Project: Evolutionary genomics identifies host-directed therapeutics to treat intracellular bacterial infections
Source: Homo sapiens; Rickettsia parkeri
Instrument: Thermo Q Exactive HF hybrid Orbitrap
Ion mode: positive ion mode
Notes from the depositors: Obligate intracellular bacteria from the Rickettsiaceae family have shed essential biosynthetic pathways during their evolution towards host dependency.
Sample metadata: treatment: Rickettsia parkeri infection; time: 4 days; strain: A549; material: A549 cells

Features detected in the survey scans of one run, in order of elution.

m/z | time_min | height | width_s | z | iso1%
301.7938 | 11.68 | 1.9e6 | 5 | - | -
1001.9283 | 11.68 | 1.7e6 | 9 | - | -
565.5685 | 11.68 | 1.0e6 | 11 | - | -
1054.9743 | 11.69 | 6.6e6 | 9 | 1 | 76
1014.9416 | 11.69 | 4.5e6 | 8 | - | -
962.8982 | 11.69 | 3.7e6 | 7 | 1 | 30
239.7153 | 11.69 | 2.0e6 | 7 | - | -
239.9661 | 11.69 | 1.5e6 | 7 | - | -
233.4623 | 11.69 | 1.0e6 | 7 | - | -
1068.9895 | 11.70 | 7.9e6 | 10 | 1 | 75
964.8355 | 11.70 | 6.6e6 | 8 | 1 | 38
966.8852 | 11.70 | 4.3e6 | 16 | - | -
911.8040 | 11.70 | 3.5e6 | 6 | 1 | 49
990.8513 | 11.70 | 3.3e6 | 8 | - | -
936.8785 | 11.70 | 2.3e6 | 6 | - | -
939.8211 | 11.70 | 1.6e6 | 6 | - | -
979.8093 | 11.70 | 1.3e6 | 8 | 1 | 79
246.2191 | 11.70 | 8.5e5 | 8 | - | -
902.8568 | 11.70 | 2.3e6 | 11 | - | -
605.5504 | 11.70 | 1.0e6 | 7 | - | -
989.8510 | 11.73 | 6.0e6 | 9 | - | -
967.8892 | 11.73 | 2.8e6 | 14 | - | -
928.8716 | 11.73 | 1.5e6 | 10 | - | -
1080.9895 | 11.73 | 2.3e6 | 12 | - | -
1016.8678 | 11.73 | 1.4e6 | 9 | 1 | 32
991.8547 | 11.73 | 1.3e6 | 8 | - | -
1095.0050 | 11.74 | 2.5e6 | 13 | - | -
1015.8669 | 11.76 | 2.3e6 | 11 | - | -
1081.9932 | 11.76 | 2.0e6 | 12 | - | -
1096.0097 | 11.77 | 2.1e6 | 12 | - | -
1060.9272 | 11.78 | 7.0e6 | 7 | 1 | 78
1121.0195 | 11.79 | 1.3e6 | 9 | 1 | 81
929.8753 | 11.79 | 1.3e6 | 9 | - | -
1107.0052 | 11.80 | 1.2e6 | 10 | - | -
894.8845 | 11.80 | 8.4e5 | 4 | - | -
977.8518 | 11.81 | 1.5e6 | 6 | - | -
617.5872 | 11.81 | 1.3e6 | 5 | 1 | 42
920.9019 | 11.81 | 1.2e6 | 5 | 1 | 65
951.8367 | 11.81 | 1.2e6 | 7 | 1 | 59
591.5714 | 11.82 | 8.4e6 | 4 | 1 | 47
869.7938 | 11.82 | 7.7e6 | 5 | 1 | 70
895.8094 | 11.82 | 4.8e6 | 6 | 1 | 65
920.8598 | 11.82 | 4.0e6 | 6 | - | -
563.5401 | 11.82 | 2.6e6 | 5 | 1 | 40
843.7775 | 11.82 | 2.5e6 | 5 | 1 | 53
1041.8826 | 11.82 | 1.3e6 | 8 | 1 | 59
821.7957 | 11.82 | 1.1e6 | 4 | 1 | 55
948.9325 | 11.82 | 9.6e6 | 5 | 1 | 80
934.9174 | 11.82 | 8.9e6 | 5 | 1 | 65
998.9106 | 11.82 | 8.5e6 | 8 | 1 | 74
565.5547 | 11.82 | 6.7e6 | 4 | 1 | 43
974.9489 | 11.82 | 5.5e6 | 6 | 1 | 76
1063.9448 | 11.82 | 4.9e6 | 15 | - | -
922.9162 | 11.82 | 3.3e6 | 5 | 1 | 67
908.9013 | 11.82 | 3.1e6 | 5 | 1 | 64
847.8116 | 11.82 | 2.6e6 | 4 | 1 | 62
537.5253 | 11.82 | 1.7e6 | 4 | 1 | 43
990.8868 | 11.82 | 1.1e6 | 3 | 1 | 84
906.8840 | 11.82 | 8.7e5 | 4 | 1 | 64
960.9329 | 11.83 | 5.2e6 | 5 | 1 | 77
873.8285 | 11.83 | 1.4e6 | 5 | 1 | 63
921.8685 | 11.84 | 2.4e6 | 7 | 1 | 35
986.9493 | 11.84 | 1.6e6 | 4 | 1 | 79
593.5793 | 11.84 | 8.4e5 | 5 | - | -
1062.9410 | 11.85 | 6.9e6 | 16 | - | -
1000.9646 | 11.85 | 2.1e6 | 6 | 1 | 85
369.3519 | 11.85 | 2.0e6 | 6 | 1 | 33
921.8241 | 11.85 | 1.9e6 | 7 | - | -
978.8512 | 11.85 | 1.0e6 | 6 | - | -
1108.0086 | 11.85 | 9.4e5 | 10 | - | -
776.7284 | 11.86 | 1.1e6 | 5 | 1 | 66
922.8304 | 11.87 | 1.4e6 | 7 | - | -
1077.0015 | 11.87 | 7.9e5 | 3 | 1 | 80
947.8397 | 11.87 | 7.7e5 | 6 | 1 | 58
1044.9339 | 11.87 | 7.7e5 | 6 | 1 | 84
992.9033 | 11.88 | 8.1e6 | 5 | 1 | 91
1018.9183 | 11.88 | 4.5e6 | 5 | 1 | 83
1114.9740 | 11.88 | 1.2e6 | 4 | - | -
997.8564 | 11.88 | 7.8e5 | 5 | 1 | 67
852.8391 | 11.89 | 8.1e5 | 5 | 1 | 75
1024.9260 | 11.90 | 4.1e6 | 6 | 1 | 67
1026.9843 | 11.90 | 1.1e6 | 5 | 1 | 59
802.7456 | 11.90 | 8.9e5 | 4 | 1 | 62
1088.9573 | 11.91 | 4.6e6 | 6 | 1 | 83
968.9013 | 11.91 | 4.8e6 | 8 | 1 | 78
765.5783 | 11.91 | 4.7e6 | 83 | - | -
1017.9602 | 11.91 | 4.0e6 | 6 | - | -
1048.9265 | 11.91 | 1.1e6 | 6 | 1 | 73
1115.9773 | 11.91 | 1.0e6 | 8 | - | -
991.8670 | 11.92 | 9.3e6 | 6 | 1 | 54
965.8519 | 11.92 | 7.8e6 | 5 | 1 | 52
904.8733 | 11.92 | 2.7e6 | 6 | 1 | 67
878.8550 | 11.92 | 2.6e6 | 5 | 1 | 71
240.4779 | 11.92 | 1.5e6 | 4 | - | -
639.6599 | 11.92 | 8.9e5 | 49 | - | -
1097.0211 | 11.93 | 7.2e6 | 7 | - | -
246.7229 | 11.93 | 3.0e6 | 4 | 2 | 28
246.7311 | 11.93 | 2.6e6 | 4 | 2 | 27
240.2192 | 11.93 | 2.4e6 | 5 | 2 | 22
246.9737 | 11.93 | 2.2e6 | 4 | - | -
240.2271 | 11.93 | 2.1e6 | 5 | 2 | 27
1050.9397 | 11.93 | 2.0e6 | 7 | 1 | 65
246.9819 | 11.93 | 1.9e6 | 4 | - | -
240.4699 | 11.93 | 1.5e6 | 4 | - | -
1007.8415 | 11.93 | 1.2e6 | 5 | 1 | 78
687.6286 | 11.93 | 1.2e6 | 4 | 1 | 62
253.2267 | 11.93 | 1.0e6 | 5 | - | -
987.4699 | 11.93 | 8.1e5 | 4 | 3 | 189
1083.0054 | 11.94 | 6.6e6 | 6 | 1 | 89
1016.9555 | 11.94 | 5.7e6 | 6 | - | -
575.5038 | 11.94 | 1.2e6 | 4 | - | -
253.2351 | 11.94 | 9.4e5 | 4 | 2 | 36
570.4579 | 11.94 | 7.6e5 | 31 | - | -
981.8255 | 11.94 | 8.4e5 | 5 | 1 | 77
1004.9580 | 11.95 | 5.4e6 | 4 | 1 | 65
301.7892 | 11.95 | 2.8e6 | 6 | - | -
930.8873 | 11.95 | 2.0e6 | 6 | 1 | 79
908.8643 | 11.95 | 1.9e6 | 4 | 1 | 62
939.8367 | 11.95 | 1.9e6 | 4 | 1 | 71
1018.9721 | 11.96 | 6.5e6 | 5 | 1 | 62
1098.0246 | 11.96 | 5.7e6 | 7 | - | -
1017.8831 | 11.96 | 3.0e6 | 8 | 1 | 67
537.5367 | 11.96 | 2.1e6 | 27 | 1 | 44
301.7980 | 11.96 | 1.4e6 | 6 | - | -
752.5657 | 11.96 | 1.2e6 | 63 | - | -
764.5750 | 11.97 | 9.4e6 | 82 | - | -
1109.0206 | 11.97 | 2.7e6 | 6 | - | -
1006.9158 | 11.97 | 1.7e6 | 3 | 1 | 65
956.9023 | 11.97 | 1.0e6 | 8 | 1 | 76
662.5726 | 11.97 | 9.8e5 | 77 | 1 | 55
1110.0244 | 12.00 | 1.8e6 | 6 | - | -
1149.0514 | 12.00 | 1.2e6 | 5 | 1 | 78
750.5593 | 12.00 | 8.1e6 | 100 | - | -
1090.9690 | 12.00 | 6.2e6 | 6 | 1 | 79
1018.9171 | 12.00 | 5.0e6 | 3 | 1 | 84
1123.0364 | 12.00 | 2.5e6 | 6 | 1 | 76
923.8391 | 12.00 | 2.2e6 | 4 | 1 | 72
1045.9319 | 12.00 | 1.5e6 | 3 | - | -
1005.8826 | 12.00 | 1.4e6 | 4 | 1 | 49
1135.0361 | 12.00 | 1.3e6 | 5 | 1 | 64
979.8667 | 12.00 | 1.3e6 | 4 | 1 | 56
1044.9306 | 12.00 | 1.3e6 | 4 | - | -
1043.8997 | 12.00 | 1.1e6 | 5 | - | -
1026.9418 | 12.01 | 8.7e6 | 5 | 1 | 73
976.9648 | 12.01 | 4.5e6 | 3 | 1 | 67
988.9650 | 12.01 | 3.9e6 | 2 | 1 | 83
619.6028 | 12.01 | 2.3e6 | 4 | 1 | 54
897.8247 | 12.01 | 2.0e6 | 4 | 1 | 66
563.5400 | 12.01 | 1.6e6 | 4 | 1 | 49
666.6878 | 12.01 | 1.6e6 | 60 | - | -
652.6723 | 12.01 | 1.3e6 | 57 | 1 | 52
593.5866 | 12.01 | 1.2e6 | 3 | - | -
875.8429 | 12.01 | 1.1e6 | 4 | 1 | 63
949.8547 | 12.01 | 1.0e6 | 3 | 1 | 66
950.9477 | 12.01 | 9.8e5 | 2 | 1 | 65
866.8539 | 12.02 | 5.2e6 | 3 | 1 | 70
971.9205 | 12.02 | 4.9e6 | 7 | - | -
1002.9806 | 12.02 | 4.6e6 | 4 | 1 | 73
962.9485 | 12.02 | 4.5e6 | 3 | 1 | 74
1028.9957 | 12.02 | 2.2e6 | 3 | 1 | 84
638.6564 | 12.02 | 1.9e6 | 68 | - | -
992.9029 | 12.02 | 1.4e6 | 3 | - | -
591.5716 | 12.02 | 9.1e5 | 4 | - | -
936.9332 | 12.02 | 9.1e5 | 3 | 1 | 93
594.5902 | 12.02 | 7.7e5 | 2 | - | -
1116.9859 | 12.03 | 2.7e6 | 4 | 1 | 90
901.8582 | 12.03 | 1.1e6 | 4 | 1 | 66
1046.9459 | 12.03 | 6.5e6 | 4 | 1 | 79
778.7439 | 12.03 | 4.3e6 | 2 | 1 | 51
1052.9565 | 12.04 | 4.1e6 | 4 | 1 | 73
1513.4387 | 12.04 | 3.3e6 | 2 | 1 | 108
1105.0305 | 12.04 | 2.7e6 | 3 | 1 | 73
1539.4526 | 12.04 | 2.2e6 | 3 | 1 | 110
565.5680 | 12.04 | 1.7e6 | 28 | 1 | 45
1025.8840 | 12.04 | 1.4e6 | 3 | 1 | 62
752.7279 | 12.04 | 1.3e6 | 2 | - | -
418.2803 | 12.04 | 1.0e6 | 48 | - | -
970.9165 | 12.05 | 7.0e6 | 7 | - | -
1487.4233 | 12.05 | 1.7e6 | 3 | 1 | 128
624.6412 | 12.05 | 1.6e6 | 57 | 1 | 47
904.8318 | 12.05 | 1.4e6 | 17 | - | -
1078.9693 | 12.05 | 1.2e6 | 6 | 1 | 88
482.4057 | 12.05 | 1.1e6 | 53 | - | -
1019.8978 | 12.06 | 6.3e6 | 3 | - | -
520.5095 | 12.06 | 3.9e6 | 109 | - | -
247.2351 | 12.06 | 2.1e6 | 4 | 2 | 35
253.7392 | 12.06 | 2.0e6 | 4 | 2 | 32
253.9899 | 12.06 | 1.4e6 | 3 | - | -
1015.8205 | 12.06 | 1.4e6 | 2 | - | -
247.4859 | 12.06 | 1.4e6 | 4 | - | -
419.3160 | 12.06 | 1.1e6 | 44 | - | -
715.6595 | 12.06 | 9.8e5 | 3 | - | -
526.4321 | 12.06 | 9.4e5 | 71 | - | -
716.6639 | 12.06 | 8.2e5 | 3 | - | -
993.8830 | 12.06 | 5.9e6 | 4 | - | -
1125.0523 | 12.06 | 4.0e6 | 6 | 1 | 76
1111.0361 | 12.06 | 3.9e6 | 5 | 1 | 68
247.2270 | 12.06 | 3.3e6 | 4 | 2 | 25
253.7305 | 12.06 | 2.9e6 | 4 | 2 | 28
253.9814 | 12.06 | 2.2e6 | 3 | - | -
